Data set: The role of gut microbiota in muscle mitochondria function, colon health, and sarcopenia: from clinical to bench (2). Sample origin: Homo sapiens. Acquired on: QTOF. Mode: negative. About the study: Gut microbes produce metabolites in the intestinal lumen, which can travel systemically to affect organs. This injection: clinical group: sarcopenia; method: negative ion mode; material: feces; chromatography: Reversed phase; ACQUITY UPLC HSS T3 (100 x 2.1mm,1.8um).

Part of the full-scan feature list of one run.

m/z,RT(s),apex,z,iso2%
211.133,371,2.9e2,-,-
443.256,371,2.8e2,-,-
273.112,371,5.7e2,-,-
375.929,371,4.3e2,-,-
131.038,371,3.3e2,-,-
531.297,372,4.4e2,-,-
258.819,372,3.9e2,-,-
507.294,372,3.1e2,-,-
527.319,372,2.9e2,-,-
425.252,372,2.9e2,-,-
414.229,372,5.1e2,-,-
103.977,373,4.8e2,-,-
371.243,373,5.3e2,-,-
187.051,373,5.0e2,-,-
357.158,373,4.8e2,-,-
259.182,373,4.6e2,-,-
281.173,373,3.7e2,-,-
319.165,373,3.1e2,-,-
290.055,374,1.0e3,-,-
214.070,374,6.2e2,-,-
285.124,374,5.4e2,-,-
467.271,374,2.9e2,-,-
204.030,374,7.7e2,-,-
255.159,374,3.2e2,-,-
159.045,375,1.1e3,-,-
393.227,375,3.0e2,-,-
336.136,375,6.9e2,-,-
363.155,375,6.9e2,-,-
462.998,375,4.8e2,-,-
461.000,375,4.4e2,-,-
425.024,375,3.8e2,-,-
316.135,375,3.4e2,-,-
300.160,376,1.1e3,-,-
609.327,376,4.5e2,-,-
611.342,376,3.8e2,-,-
172.883,376,3.1e2,-,-
299.186,376,9.2e2,-,-
485.220,376,3.2e2,-,-
485.308,377,3.0e2,-,-
173.118,377,3.0e2,-,-
173.013,377,3.8e2,-,-
179.841,377,3.2e2,-,-
983.990,377,2.8e2,-,-
411.238,378,6.0e2,-,-
158.847,378,2.9e2,-,-
341.196,379,4.8e2,-,-
215.165,379,3.5e2,-,-
441.241,379,4.3e2,-,-
166.865,379,3.3e2,-,-
343.211,379,3.2e2,-,-
217.850,379,3.2e2,-,-
451.268,379,2.6e2,-,-
256.821,380,3.7e2,-,-
241.793,380,3.4e2,-,-
325.201,381,3.9e2,-,-
465.284,381,7.1e2,-,-
415.215,381,6.9e2,-,-
981.015,381,2.7e2,-,-
141.128,382,8.3e2,-,-
527.318,382,2.9e2,-,-
470.228,383,4.9e2,-,-
463.268,383,4.1e2,-,-
363.941,383,2.9e2,-,-
491.299,383,2.5e2,-,-
495.328,383,2.5e2,-,-
463.305,384,5.2e2,-,-
364.938,384,2.9e2,-,-
366.173,384,5.6e2,-,-
329.232,384,5.5e2,-,-
529.282,384,3.3e2,-,-
241.144,385,7.5e2,-,-
327.217,385,7.0e2,-,-
567.297,385,3.0e2,-,-
103.977,385,3.0e2,-,-
198.907,387,6.4e2,-,-
222.831,387,5.1e2,-,-
217.850,387,3.0e2,-,-
253.827,387,2.4e2,-,-
110.984,387,3.5e2,-,-
316.134,387,3.2e2,-,-
441.284,388,7.5e2,-,-
375.183,388,5.6e2,-,-
469.280,388,3.0e2,-,-
145.864,388,2.5e2,-,-
509.347,389,6.0e2,-,-
421.257,389,3.4e2,-,-
407.279,389,3.8e2,-,-
315.128,389,2.5e2,-,-
285.124,390,4.7e2,-,-
567.296,390,4.3e2,-,-
605.295,390,4.2e2,-,-
539.356,390,2.8e2,-,-
513.339,390,2.7e2,-,-
319.165,390,9.4e2,-,-
365.197,390,5.2e2,-,-
587.286,390,4.4e2,-,-
435.283,390,3.4e2,-,-
114.934,390,2.7e2,-,-
392.228,391,5.4e2,-,-
487.236,391,1.0e3,-,-
429.242,391,5.3e2,-,-
173.013,391,3.6e2,-,-
415.214,391,3.3e2,-,-
449.290,392,3.5e2,-,-
491.299,392,3.1e2,-,-
981.015,393,3.3e2,-,-
397.258,393,3.2e2,-,-
291.160,393,6.4e2,-,-
314.142,394,4.2e2,-,-
258.819,394,2.6e2,-,-
351.217,394,4.1e2,-,-
418.213,395,4.8e2,-,-
369.173,395,3.5e2,-,-
463.268,395,3.4e2,-,-
490.264,395,5.1e2,-,-
143.991,395,3.6e2,-,-
520.909,395,2.7e2,-,-
423.273,395,2.5e2,-,-
439.248,396,9.6e2,-,-
101.002,396,2.8e2,-,-
467.297,397,8.4e2,-,-
461.289,397,4.2e2,-,-
223.170,397,3.9e2,-,-
257.175,397,3.9e2,-,-
435.237,397,3.2e2,-,-
181.160,397,2.7e2,-,-
321.206,397,6.8e2,-,-
421.305,398,1.2e3,-,-
535.299,398,1.2e3,1,-
481.324,398,7.2e2,-,-
485.220,398,4.8e2,-,-
527.317,398,3.2e2,-,-
397.204,398,3.9e2,-,-
315.127,398,3.6e2,-,-
467.275,399,3.0e2,-,-
609.326,400,4.0e2,-,-
218.006,400,3.6e2,-,-
256.821,400,3.5e2,-,-
405.263,400,1.0e3,-,-
611.342,400,4.6e2,-,-
449.290,400,4.1e2,-,-
520.909,400,3.1e2,-,-
441.241,401,3.4e2,-,-
981.016,401,2.3e2,-,-
473.301,401,8.5e2,-,-
275.036,402,2.7e2,-,-
443.254,402,5.9e2,-,-
443.211,402,2.9e2,-,-
470.275,403,3.5e2,-,-
243.160,403,1.2e3,-,-
625.357,404,6.6e2,-,-
623.343,404,4.6e2,-,-
255.159,404,7.6e2,-,-
537.288,404,3.8e2,-,-
375.183,405,4.8e2,-,-
539.356,405,2.7e2,-,-
243.790,405,2.7e2,-,-
241.144,405,2.2e2,-,-
397.258,405,4.0e2,-,-
173.013,405,4.0e2,-,-
194.956,405,3.7e2,-,-
317.066,405,2.7e2,-,-
259.191,406,5.2e2,-,-
463.269,406,3.2e2,-,-
417.321,406,8.9e2,-,-
222.952,407,1.2e3,-,-
197.905,407,8.1e2,-,-
200.137,407,2.7e2,-,-
463.304,407,6.5e2,-,-
498.287,407,5.9e2,-,-
399.147,408,8.5e2,-,-
195.933,409,7.6e2,-,-
437.253,409,3.8e2,-,-
457.280,409,3.5e2,-,-
511.272,410,8.1e2,-,-
199.902,410,2.9e2,-,-
155.144,410,7.7e2,-,-
269.249,410,3.0e2,-,-
425.198,411,5.9e2,-,-
158.939,411,3.4e2,-,-
539.303,411,5.3e2,-,-
329.232,411,4.6e2,-,-
421.258,411,4.2e2,-,-
483.204,412,5.0e2,-,-
353.232,412,3.2e2,-,-
101.002,412,2.9e2,-,-
218.876,412,6.0e2,-,-
377.138,412,5.8e2,-,-
521.346,412,3.7e2,-,-
393.227,413,4.1e2,-,-
391.211,413,4.0e2,-,-
525.291,413,3.4e2,-,-
520.327,413,3.0e2,-,-
470.275,413,7.3e2,-,-
335.186,413,4.0e2,-,-
173.012,414,2.8e2,-,-
481.277,414,7.7e2,-,-
311.186,414,6.9e2,-,-
427.263,414,4.4e2,-,-
453.250,415,4.5e2,-,-
